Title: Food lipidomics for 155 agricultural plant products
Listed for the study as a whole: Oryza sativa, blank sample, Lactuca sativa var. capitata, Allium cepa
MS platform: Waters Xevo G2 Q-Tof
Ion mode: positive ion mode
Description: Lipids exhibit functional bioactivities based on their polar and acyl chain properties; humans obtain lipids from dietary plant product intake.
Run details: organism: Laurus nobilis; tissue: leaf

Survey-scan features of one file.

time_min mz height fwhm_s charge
3.10 391.2819 4.5e4 7 1
3.10 167.0344 7.7e3 7 -
3.10 279.1577 6.8e3 7 -
3.10 808.5420 5.1e3 6 -
3.10 366.3402 2.8e3 5 -
3.14 585.4246 8.4e4 7 1
3.14 567.4156 4.1e4 7 1
3.14 584.4181 3.7e4 8 -
3.14 149.0234 1.4e4 7 1
3.14 181.1229 4.9e3 6 1
3.16 203.1795 8.2e3 11 -
3.16 371.3141 4.2e3 7 -
3.16 147.1175 3.3e3 7 -
3.18 435.3216 5.8e3 8 -
3.22 856.5173 3.0e4 4 1
3.22 199.1485 5.0e3 7 1
3.22 217.1580 4.1e3 11 1
3.23 369.3699 1.5e4 3 1
3.23 784.5433 9.5e3 4 1
3.23 205.1949 2.9e3 5 -
3.25 312.3246 6.8e3 5 1
3.26 383.3642 3.9e3 3 -
3.26 926.5807 2.8e3 5 1
3.31 379.3543 5.3e4 6 1
3.31 439.4110 3.5e4 8 1
3.31 398.3690 1.7e4 6 -
3.31 419.3467 4.1e3 7 -
3.37 367.3543 6.7e3 9 1
3.40 437.3386 7.5e3 13 1
3.44 383.3867 5.4e4 6 1
3.44 338.3420 1.2e4 11 -
3.47 551.4223 2.4e5 7 1
3.47 568.4247 7.1e4 7 -
3.47 569.4302 4.8e4 12 1
3.47 953.5606 6.9e3 9 -
3.47 419.3152 6.3e3 7 -
3.47 435.3253 6.2e3 9 -
3.47 533.4213 2.7e3 18 -
3.49 764.5264 1.2e4 8 1
3.49 393.3715 1.1e4 7 1
3.49 453.4276 8.2e3 9 -
3.49 740.5212 3.3e3 12 -
3.52 954.6100 1.4e6 8 1
3.52 834.5347 8.2e4 8 -
3.52 937.5785 4.4e3 9 -
3.52 335.2584 4.0e3 7 -
3.56 381.3709 3.1e4 12 1
3.56 571.4676 2.0e4 9 -
3.56 833.5137 5.3e3 10 -
3.56 398.3975 4.8e3 10 1
3.56 959.5624 3.4e3 8 -
3.63 778.5325 1.7e5 9 1
3.67 425.3964 4.2e4 6 -
3.67 407.3869 2.9e4 6 1
3.67 836.5453 2.8e4 6 -
3.67 467.4424 2.1e4 6 -
3.67 766.5409 2.0e4 11 -
3.67 728.5170 3.2e3 23 1
3.70 956.6230 3.6e5 10 1
3.70 551.4211 4.2e4 8 -
3.70 568.4243 3.4e4 8 1
3.70 573.4835 2.6e4 8 1
3.74 762.5213 3.8e4 8 1
3.74 745.4953 2.1e4 8 1
3.74 451.3564 7.2e3 7 -
3.77 792.5545 2.8e6 7 1
3.77 613.4779 3.6e5 7 1
3.77 775.5286 3.5e4 7 -
3.77 335.2564 3.2e4 9 -
3.77 833.5810 2.4e4 9 1
3.77 595.4688 2.1e4 7 -
3.77 337.2714 7.1e3 7 -
3.77 616.4874 6.8e3 20 -
3.77 716.5509 3.7e3 9 -
3.82 780.5464 1.8e5 11 1
3.82 764.5372 3.6e4 9 1
3.82 738.5027 3.4e4 7 1
3.82 575.4980 2.8e4 13 1
3.82 747.5109 1.7e4 9 1
3.82 862.5654 7.4e3 9 -
3.82 757.5242 6.9e3 11 -
3.85 932.6228 6.1e5 6 1
3.85 591.4942 3.4e4 6 -
3.85 702.4999 5.4e3 6 -
3.89 429.3700 8.4e4 15 1
3.89 768.5551 4.8e4 13 1
3.89 754.5360 6.6e3 19 1
3.89 809.5868 4.4e3 8 -
3.92 958.6379 1.4e5 8 1
3.92 409.4017 2.3e4 8 1
3.92 445.3645 1.8e4 13 1
3.92 617.5076 6.5e3 9 -
3.92 576.5036 2.8e3 13 -
3.96 551.4990 1.1e4 11 -
3.96 723.5113 5.3e3 9 -
3.99 794.5702 7.1e5 11 1
3.99 756.5473 4.4e5 9 1
3.99 615.4931 9.7e4 13 -
3.99 714.5015 7.1e4 7 1
3.99 759.5546 1.4e4 9 1
3.99 836.6032 8.9e3 9 -
3.99 597.4837 7.4e3 9 1
4.03 782.5647 1.9e5 10 1
4.03 740.5193 3.9e4 7 -
4.03 946.6418 3.9e4 7 -
4.03 577.5163 2.3e4 9 -
4.03 766.5560 2.3e4 16 -
4.03 749.5295 1.3e4 9 -
4.03 742.5256 5.2e3 13 -
4.03 744.5516 3.7e3 9 -
4.07 934.6421 1.4e5 6 -
4.07 593.5139 4.8e3 14 -
4.10 405.3686 1.0e4 6 -
4.10 732.5505 6.5e3 10 -
4.13 808.5857 5.7e3 12 -
4.16 770.5729 1.9e5 8 1
4.16 747.6045 8.6e3 6 1
4.16 811.6014 7.9e3 8 -
4.16 775.5281 5.1e3 10 -
4.16 573.4828 5.1e3 8 -
4.19 796.5895 1.9e5 7 1
4.19 716.5189 8.0e4 7 1
4.19 617.5123 2.5e4 7 -
4.19 439.4494 1.4e4 8 -
4.19 1495.0832 5.0e3 7 -
4.19 599.4998 4.5e3 8 1
4.19 337.2740 3.2e3 14 -
4.23 758.5649 3.6e5 10 1
4.23 960.6604 5.8e4 8 1
4.23 919.5557 3.7e3 10 1
4.23 1475.0756 3.5e3 7 -
4.30 630.5058 1.7e5 6 1
4.30 784.5804 8.7e4 11 1
4.30 613.4799 1.8e4 6 -
4.30 742.5351 9.8e3 9 1
4.30 335.2573 4.6e3 9 -
4.34 688.4878 8.6e3 14 1
4.34 568.4522 7.0e3 6 -
4.34 690.5026 5.6e3 34 1
4.34 712.4872 3.2e3 36 1
4.37 430.3769 3.4e5 8 1
4.37 429.3701 1.8e5 8 -
4.37 489.4326 7.5e3 6 -
4.37 445.3656 4.8e3 8 -
4.37 925.5269 4.5e3 10 1
4.41 773.5902 2.6e4 8 -
4.41 593.5100 6.2e3 8 -
4.41 810.6003 4.5e3 8 -
4.43 962.6744 1.0e4 7 1
4.43 800.6488 3.0e3 9 -
4.47 907.5159 4.3e5 6 1
4.47 798.6059 2.0e4 11 -
4.47 718.5358 9.4e3 8 -
4.47 906.5121 6.6e3 14 -
4.47 908.3943 2.8e3 6 -
4.50 911.5222 1.4e4 17 1
4.50 906.5072 6.6e3 10 -
4.52 760.5797 1.1e5 12 1
4.54 814.6291 7.7e3 12 1
4.56 632.5213 7.8e4 6 1
4.56 745.5861 9.8e3 9 1
4.56 615.4941 9.7e3 6 1
4.56 799.6074 5.9e3 11 -
4.56 367.2832 5.1e3 6 -
4.61 802.6402 4.4e3 6 -
4.63 786.5963 1.6e4 14 1
4.64 445.3630 5.3e3 10 1
4.64 467.4769 5.3e3 6 1
4.64 433.3998 3.7e3 4 -
4.66 800.6495 1.1e4 7 1
4.68 537.5324 2.0e4 6 1
4.68 680.5952 4.6e3 10 1
4.68 798.6374 3.8e3 6 -
4.71 784.6531 2.5e4 8 1
4.71 749.6169 2.1e4 8 1
4.71 875.5170 4.0e3 9 -
4.71 873.5304 3.6e3 9 1
4.71 767.6302 2.9e3 22 1
4.74 907.5146 5.4e4 7 1
4.74 747.6019 4.6e3 21 -
4.74 748.6067 4.6e3 19 -
4.74 782.6367 3.5e3 9 -
4.74 766.6348 2.9e3 8 -
4.77 622.5306 4.2e3 7 1
4.80 608.5204 2.7e5 7 1
4.80 591.4948 3.8e4 7 1
4.80 573.4843 1.0e4 7 1
4.80 335.2568 9.3e3 10 -
4.80 613.4768 9.2e3 7 -
4.80 313.2726 9.0e3 7 -
4.80 650.5640 8.0e3 7 -
4.80 596.4853 3.3e3 7 -
4.83 449.4690 7.5e4 8 1
4.83 816.6491 2.6e4 7 1
4.83 484.5056 4.8e3 6 -
4.83 525.5316 2.8e3 7 -
4.87 634.5374 3.2e4 7 1
4.87 467.4797 1.3e4 8 -
4.87 617.5112 3.1e3 7 -
4.89 465.4651 1.2e4 9 1
